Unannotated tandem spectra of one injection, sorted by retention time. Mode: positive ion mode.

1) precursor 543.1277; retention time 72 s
peaks = {543.1340: 100, 381.0767: 8, 340.8440: 9, 297.9142: 10, 287.0538: 10, 258.8926: 6, 244.9251: 5, 216.9876: 8, 199.9877: 11}

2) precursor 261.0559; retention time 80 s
peaks = {261.0570: 100, 230.0314: 9, 229.0319: 35, 201.0423: 8, 185.9728: 7, 171.9417: 7, 169.0094: 7, 126.9974: 8, 101.0167: 6, 55.0154: 8}

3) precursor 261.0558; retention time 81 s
peaks = {261.0575: 100, 243.0435: 9, 229.0326: 15, 208.1082: 9, 201.0381: 17, 178.0594: 9, 139.0353: 9, 115.9501: 8, 80.9586: 10, 74.9877: 9}

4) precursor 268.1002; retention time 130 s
peaks = {233.1550: 7, 145.0518: 8, 137.0803: 7, 136.0870: 8, 136.0619: 100, 133.0466: 9, 119.0359: 15, 115.0416: 14, 98.9832: 11, 55.0182: 12}

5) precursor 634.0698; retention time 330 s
peaks = {498.0645: 11, 497.0550: 11, 496.0436: 10, 483.0374: 12, 482.0264: 31, 357.0083: 12, 345.0035: 34, 343.9989: 100, 327.0000: 9, 317.0097: 13}

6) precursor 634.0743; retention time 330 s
peaks = {483.0261: 21, 482.0342: 23, 345.0041: 48, 343.9959: 100, 327.9989: 15, 314.9883: 11, 313.9932: 14, 301.9870: 13, 288.6995: 16, 123.0430: 26}

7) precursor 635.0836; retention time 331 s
peaks = {500.0369: 13, 484.1241: 12, 483.0358: 28, 482.0271: 35, 367.9913: 9, 345.0069: 38, 343.9965: 100, 325.9926: 11, 314.9934: 9, 123.9433: 9}

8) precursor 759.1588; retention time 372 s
peaks = {597.1060: 44, 408.0441: 32, 407.0439: 100, 341.0063: 50, 329.0107: 28, 305.0097: 57, 303.9967: 21, 302.9892: 43, 271.9843: 20, 260.9831: 22}

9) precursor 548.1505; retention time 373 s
peaks = {391.0669: 13, 373.0996: 9, 372.0979: 100, 277.0643: 16, 247.0289: 16, 229.0164: 12, 201.0049: 10, 160.0353: 7, 127.0401: 7, 85.0272: 12}

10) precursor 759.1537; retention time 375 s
peaks = {598.1108: 12, 597.1075: 34, 435.0562: 26, 408.0438: 22, 407.0419: 100, 341.0087: 29, 305.0106: 20, 304.0014: 12, 302.9939: 55, 260.9864: 17}

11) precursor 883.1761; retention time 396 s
peaks = {563.1171: 10, 410.0982: 10, 409.0904: 38, 393.1028: 14, 303.0502: 12, 299.0513: 10, 287.0546: 16, 271.0578: 47, 259.0590: 10, 153.0180: 100}

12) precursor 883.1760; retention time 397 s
peaks = {409.0905: 18, 287.0552: 28, 283.0619: 21, 272.0580: 16, 271.0583: 50, 259.0604: 17, 154.0219: 19, 153.0176: 100, 151.0387: 20, 123.0437: 28}

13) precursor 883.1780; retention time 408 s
peaks = {563.1110: 10, 443.0937: 7, 409.0905: 15, 283.0650: 8, 271.0581: 32, 259.0574: 7, 247.0547: 9, 153.0182: 100, 151.0370: 8, 123.0440: 8}

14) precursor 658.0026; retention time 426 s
peaks = {658.0062: 100, 655.9990: 14, 629.0015: 16, 603.0355: 16, 601.0103: 9, 583.9911: 17, 357.9751: 18, 283.9807: 8, 273.0316: 10, 155.0547: 8}

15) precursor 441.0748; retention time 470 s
peaks = {230.0526: 13, 198.0587: 9, 181.0649: 10, 154.0180: 14, 153.0173: 100, 151.0367: 11, 139.0395: 26, 125.0246: 12, 119.0594: 11, 68.9976: 9}

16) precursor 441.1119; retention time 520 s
peaks = {332.0449: 14, 331.0499: 9, 315.0586: 9, 271.0577: 16, 179.0369: 19, 153.0184: 42, 151.0402: 24, 141.0713: 12, 139.0380: 100, 121.0408: 12}

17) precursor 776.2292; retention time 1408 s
peaks = {445.1140: 45, 371.0982: 56, 356.0735: 30, 355.0665: 100, 281.0492: 31, 225.0425: 25, 223.0641: 54, 147.0624: 24, 91.0577: 24, 73.0459: 38}

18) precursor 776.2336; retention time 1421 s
peaks = {503.1032: 31, 445.1191: 29, 372.1007: 29, 371.1035: 84, 356.0712: 36, 355.0661: 100, 343.0117: 32, 341.0196: 51, 281.0502: 60, 223.0656: 29}

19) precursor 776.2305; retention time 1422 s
peaks = {372.1011: 48, 371.0995: 61, 355.0688: 100, 341.0177: 40, 297.0826: 37, 281.0504: 55, 267.9976: 39, 266.9984: 44, 223.0626: 44, 73.0459: 75}

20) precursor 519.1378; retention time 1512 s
peaks = {415.0432: 30, 300.0681: 21, 299.0651: 49, 282.0461: 21, 281.0510: 80, 225.0437: 29, 167.0557: 60, 149.0436: 53, 147.0649: 89, 73.0471: 100}

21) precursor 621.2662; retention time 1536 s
peaks = {621.2698: 94, 593.2811: 10, 562.2587: 24, 561.2473: 100, 533.2569: 25, 487.2130: 19, 475.2036: 14, 474.2030: 8, 446.2079: 12, 239.1404: 8}

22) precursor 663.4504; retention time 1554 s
peaks = {663.4489: 59, 607.4017: 13, 551.3271: 17, 496.2696: 27, 495.2645: 100, 440.2087: 20, 439.2070: 63, 384.1419: 14, 383.1386: 31, 147.1147: 15}

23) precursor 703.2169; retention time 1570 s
peaks = {445.1149: 42, 372.0966: 51, 371.1039: 92, 355.0681: 50, 281.0492: 75, 266.9974: 54, 223.0634: 44, 207.0343: 30, 147.0645: 37, 73.0468: 100}

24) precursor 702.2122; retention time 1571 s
peaks = {446.1263: 28, 445.1227: 40, 429.0856: 32, 372.0992: 33, 371.1007: 100, 355.0710: 54, 341.0160: 30, 267.0001: 41, 223.0636: 82, 207.0317: 36}

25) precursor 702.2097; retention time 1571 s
peaks = {445.1159: 36, 429.0912: 43, 371.0989: 100, 359.0267: 29, 355.0691: 67, 285.0140: 29, 282.0496: 29, 281.0512: 68, 223.0659: 71, 73.0470: 32}

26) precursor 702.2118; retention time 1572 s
peaks = {446.1231: 31, 445.1222: 31, 371.1006: 100, 355.0689: 46, 341.0169: 35, 297.0850: 31, 281.0527: 76, 223.0638: 84, 149.0438: 36, 73.0468: 63}

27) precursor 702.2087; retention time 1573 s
peaks = {446.1229: 35, 445.1205: 40, 372.1016: 39, 371.1021: 100, 355.0697: 80, 341.0176: 34, 281.0502: 57, 266.9995: 47, 223.0635: 98, 73.0468: 63}

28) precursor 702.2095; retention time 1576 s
peaks = {445.1165: 44, 372.1014: 41, 371.1011: 100, 355.0701: 72, 341.0178: 39, 297.0813: 28, 281.0500: 61, 266.9995: 49, 223.0636: 66, 73.0468: 54}

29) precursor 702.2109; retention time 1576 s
peaks = {445.1196: 43, 372.1010: 30, 371.1005: 100, 355.0691: 57, 341.0172: 30, 299.0608: 27, 281.0518: 48, 266.9991: 41, 223.0641: 80, 73.0471: 50}

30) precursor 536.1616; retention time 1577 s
peaks = {519.1418: 23, 503.1039: 44, 299.0594: 62, 283.0508: 23, 282.2757: 49, 282.0527: 59, 281.0505: 100, 149.0439: 37, 147.0643: 46, 73.0463: 68}

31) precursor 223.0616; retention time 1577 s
peaks = {207.1856: 36, 207.0313: 100, 155.9746: 27, 141.9350: 40, 132.9585: 27, 118.9987: 37, 96.9371: 38, 95.0587: 33, 82.0813: 21, 73.0467: 26}

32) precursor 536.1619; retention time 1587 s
peaks = {519.1388: 19, 503.1055: 30, 299.0622: 39, 282.2788: 17, 282.0511: 25, 281.0500: 100, 167.0557: 24, 149.0439: 27, 147.0647: 60, 73.0464: 43}

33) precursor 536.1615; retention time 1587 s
peaks = {503.1063: 38, 326.9654: 23, 299.0613: 41, 282.2796: 30, 282.0506: 21, 281.0504: 100, 167.0533: 27, 149.0445: 40, 147.0654: 57, 73.0463: 52}

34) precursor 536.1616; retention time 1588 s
peaks = {503.1074: 33, 415.0335: 21, 299.0616: 52, 282.2791: 33, 282.0525: 38, 281.0511: 100, 167.0541: 25, 149.0434: 63, 147.0648: 84, 73.0464: 54}

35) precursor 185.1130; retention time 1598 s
peaks = {172.9884: 23, 162.9899: 23, 155.0627: 15, 132.9660: 15, 127.9737: 25, 126.9650: 28, 117.9793: 100, 116.9708: 80, 79.0560: 15, 62.9290: 21}

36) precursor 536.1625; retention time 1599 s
peaks = {503.1034: 27, 299.0611: 44, 283.0493: 22, 282.2793: 89, 282.0494: 22, 281.0507: 100, 221.0839: 24, 149.0464: 41, 147.0647: 35, 73.0460: 62}

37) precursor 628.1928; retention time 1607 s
peaks = {445.1191: 21, 372.1022: 35, 371.1013: 100, 355.0675: 46, 285.0137: 18, 281.0517: 49, 267.0019: 37, 223.0616: 74, 207.0314: 34, 73.0468: 47}

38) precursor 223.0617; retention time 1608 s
peaks = {207.0320: 100, 191.0008: 21, 169.0343: 15, 162.9716: 12, 137.0091: 16, 133.0129: 24, 121.0779: 12, 118.9974: 17, 91.0580: 20, 45.0154: 12}

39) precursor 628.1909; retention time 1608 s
peaks = {372.1006: 31, 371.1013: 100, 355.0683: 45, 285.0083: 24, 281.0499: 52, 266.9984: 45, 223.0632: 68, 207.0319: 27, 91.0576: 24, 73.0466: 73}

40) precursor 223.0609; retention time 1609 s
peaks = {209.0149: 16, 208.0355: 22, 207.1840: 23, 207.0318: 100, 191.0001: 25, 137.0043: 15, 133.0134: 12, 118.9970: 26, 91.0557: 14, 73.0468: 39}

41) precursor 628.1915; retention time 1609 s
peaks = {445.1167: 22, 372.0995: 33, 371.1009: 100, 355.0710: 32, 285.0084: 24, 281.0513: 46, 266.9984: 41, 223.0630: 53, 207.0325: 34, 73.0464: 48}

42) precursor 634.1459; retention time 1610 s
peaks = {634.1506: 100, 375.1068: 21, 374.0975: 24, 373.0985: 27, 269.9916: 15, 226.0392: 31, 225.0594: 30, 223.0658: 27, 151.1501: 20, 83.0839: 15}

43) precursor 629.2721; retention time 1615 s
peaks = {629.2754: 100, 371.1005: 19, 355.0670: 9, 281.0500: 10, 266.9954: 9, 223.0622: 23, 207.0380: 7, 149.0472: 8, 73.0461: 10, 45.0368: 7}

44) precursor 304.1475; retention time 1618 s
peaks = {244.1278: 17, 237.1193: 100, 214.0974: 6, 208.0983: 12, 207.0870: 7, 201.0966: 7, 200.0863: 8, 193.0754: 7, 181.0860: 6, 113.0621: 7}

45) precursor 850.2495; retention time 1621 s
peaks = {372.1005: 42, 371.0993: 44, 359.0275: 36, 357.0656: 23, 356.0736: 37, 355.0685: 100, 341.0145: 35, 299.0616: 32, 281.0510: 59, 223.0634: 22}

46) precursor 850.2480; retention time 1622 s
peaks = {445.1200: 42, 372.1022: 45, 371.0995: 89, 356.0711: 39, 355.0705: 100, 341.0173: 37, 281.0519: 27, 223.0632: 25, 221.0871: 26, 73.0463: 26}

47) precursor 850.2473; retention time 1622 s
peaks = {445.1185: 16, 372.0981: 12, 371.0989: 36, 359.0224: 13, 356.0705: 40, 355.0706: 100, 341.0178: 16, 281.0500: 37, 223.0629: 13, 73.0454: 21}

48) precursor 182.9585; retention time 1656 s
peaks = {172.9458: 13, 159.9657: 34, 156.0752: 15, 136.9552: 23, 133.9908: 15, 131.9743: 83, 113.9632: 100, 97.9694: 25, 72.9590: 16, 56.9412: 24}

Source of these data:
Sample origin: Nepenthes x ventrata
Mass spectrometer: Bruker Daltonics maXis series
Sample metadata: extract: polar (methanol buffer); treatment: untreated (no prey); material: leaf blade; method: diluted 1:10 injection, positive mode; time: 72 h
Title: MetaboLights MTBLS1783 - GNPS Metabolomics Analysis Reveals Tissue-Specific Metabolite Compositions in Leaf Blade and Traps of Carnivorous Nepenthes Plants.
